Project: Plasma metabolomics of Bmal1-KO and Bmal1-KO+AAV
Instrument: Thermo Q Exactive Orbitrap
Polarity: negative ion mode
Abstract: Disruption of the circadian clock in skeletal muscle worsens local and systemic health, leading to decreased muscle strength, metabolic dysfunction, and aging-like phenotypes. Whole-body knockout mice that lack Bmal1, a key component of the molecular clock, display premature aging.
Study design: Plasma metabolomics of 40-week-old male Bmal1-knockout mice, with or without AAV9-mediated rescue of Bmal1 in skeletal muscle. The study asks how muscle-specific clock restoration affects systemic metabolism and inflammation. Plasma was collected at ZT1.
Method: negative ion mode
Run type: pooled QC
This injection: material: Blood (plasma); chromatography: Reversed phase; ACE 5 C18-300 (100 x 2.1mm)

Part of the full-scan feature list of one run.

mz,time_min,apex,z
340.092,0.71,1.6e5,-
310.103,0.71,1.5e5,-
417.038,0.71,1.4e5,-
280.995,0.71,1.4e5,-
401.064,0.71,1.2e5,-
383.110,0.71,1.1e5,-
326.077,0.71,1.1e5,-
451.096,0.71,1.0e5,-
469.051,0.71,9.3e4,-
485.025,0.71,7.9e4,-
453.078,0.71,7.2e4,-
296.969,0.71,7.1e4,-
435.123,0.71,7.1e4,-
641.068,0.71,6.2e4,-
364.104,0.71,6.2e4,-
205.075,0.71,6.2e4,-
503.110,0.71,6.1e4,-
501.160,0.71,6.1e4,-
449.148,0.71,6.0e4,-
448.065,0.71,5.0e4,-
519.081,0.71,4.8e4,-
454.094,0.71,4.5e4,-
204.956,0.71,4.3e4,-
400.067,0.71,4.1e4,-
446.078,0.71,4.0e4,-
500.078,0.71,3.9e4,-
468.053,0.71,3.8e4,-
443.119,0.71,3.7e4,-
553.174,0.71,3.6e4,-
361.115,0.71,3.3e4,-
376.998,0.71,2.9e4,-
235.926,0.72,1.7e5,-
347.069,0.72,1.7e5,-
345.118,0.72,1.7e5,-
399.084,0.72,1.6e5,-
329.145,0.72,1.5e5,-
328.063,0.72,1.5e5,-
288.079,0.72,1.4e5,-
312.090,0.72,1.3e5,-
397.132,0.72,1.1e5,-
